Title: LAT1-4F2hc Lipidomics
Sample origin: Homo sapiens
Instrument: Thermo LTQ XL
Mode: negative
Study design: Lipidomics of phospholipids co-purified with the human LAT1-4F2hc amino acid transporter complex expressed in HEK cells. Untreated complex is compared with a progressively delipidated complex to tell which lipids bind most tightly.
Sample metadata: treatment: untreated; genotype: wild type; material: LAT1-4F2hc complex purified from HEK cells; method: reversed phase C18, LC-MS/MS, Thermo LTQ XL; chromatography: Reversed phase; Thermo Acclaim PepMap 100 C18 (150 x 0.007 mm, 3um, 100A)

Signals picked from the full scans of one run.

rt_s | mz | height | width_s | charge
2631 | 1345.555 | 1.7e4 | 29 | -
2631 | 1232.566 | 1.6e4 | 61 | -
2644 | 442.890 | 1.1e4 | 38 | -
2645 | 1292.063 | 2.4e4 | 17 | -
2645 | 452.919 | 1.1e4 | 24 | -
2645 | 510.877 | 9.6e3 | 22 | -
2645 | 587.535 | 8.1e3 | 41 | -
2646 | 1291.725 | 2.1e4 | 28 | -
2651 | 587.950 | 1.3e4 | 34 | -
2661 | 1347.303 | 9.8e3 | 41 | -
2682 | 849.384 | 1.2e4 | 155 | -
2682 | 851.455 | 1.1e4 | 47 | -
2682 | 805.572 | 9.3e3 | 89 | -
2685 | 587.763 | 1.8e4 | 21 | -
2695 | 1154.078 | 1.3e4 | 161 | -
2695 | 587.969 | 1.1e4 | 21 | -
2702 | 804.570 | 1.7e4 | 172 | -
2702 | 729.374 | 9.4e3 | 171 | -
2702 | 624.786 | 8.5e3 | 112 | -
2718 | 513.311 | 1.1e4 | 155 | -
2731 | 587.978 | 9.7e3 | 50 | -
2731 | 830.584 | 9.2e3 | 77 | -
2740 | 1221.953 | 1.0e4 | 57 | -
2750 | 840.488 | 1.4e4 | 185 | -
2750 | 502.223 | 7.0e3 | 55 | -
2759 | 1145.723 | 1.0e4 | 35 | -
2776 | 1109.287 | 1.4e4 | 196 | -
2776 | 853.453 | 1.3e4 | 90 | -
2783 | 1003.561 | 3.6e4 | 197 | -
2783 | 1221.531 | 1.2e4 | 137 | -
2799 | 1031.499 | 1.5e4 | 127 | -
2799 | 1234.572 | 1.2e4 | 173 | -
2799 | 1180.567 | 9.6e3 | 94 | -
2802 | 1257.510 | 1.4e4 | 197 | 1
2802 | 1280.576 | 1.3e4 | 164 | -
2802 | 1029.483 | 1.0e4 | 120 | -
2815 | 1015.503 | 3.5e4 | 137 | -
2831 | 1245.542 | 1.8e4 | 189 | 1
2831 | 1300.553 | 1.6e4 | 230 | -
2831 | 1335.526 | 1.5e4 | 183 | -
2831 | 1032.502 | 1.1e4 | 78 | -
2831 | 1337.526 | 7.3e3 | 34 | -
2840 | 1194.552 | 2.9e4 | 104 | -
2840 | 1163.523 | 1.3e4 | 77 | -
2840 | 1198.507 | 9.7e3 | 75 | -
2840 | 596.272 | 7.1e3 | 68 | -
2846 | 1016.506 | 1.8e4 | 112 | -
2846 | 1192.536 | 1.5e4 | 163 | -
2846 | 1347.561 | 1.5e4 | 203 | -
2846 | 1215.527 | 1.3e4 | 69 | -
2846 | 1130.168 | 7.9e3 | 34 | -
2850 | 1259.508 | 1.2e4 | 88 | -
2868 | 1193.548 | 3.8e4 | 145 | -
2868 | 1179.560 | 2.9e4 | 154 | -
2868 | 1146.701 | 7.4e3 | 62 | -
2877 | 1199.507 | 1.0e4 | 106 | -
2877 | 1195.554 | 1.0e4 | 37 | -
2884 | 1208.532 | 8.5e3 | 72 | -
2890 | 1181.850 | 9.6e3 | 57 | -
2893 | 1153.400 | 1.3e4 | 61 | -
2907 | 1199.827 | 8.9e3 | 44 | -
2911 | 1270.540 | 1.2e4 | 118 | -
2911 | 442.466 | 7.4e3 | 30 | -
2914 | 1159.547 | 9.2e3 | 52 | -
2918 | 1049.536 | 7.2e3 | 49 | -
2955 | 1221.952 | 1.1e4 | 48 | -
2957 | 485.360 | 5.6e3 | 24 | -
2961 | 587.661 | 1.7e4 | 44 | -
2964 | 587.866 | 8.4e3 | 17 | -
2967 | 587.451 | 7.7e3 | 16 | -
2969 | 840.489 | 1.4e4 | 67 | -
2972 | 1187.975 | 1.0e4 | 31 | -
2972 | 1002.527 | 9.0e3 | 48 | -
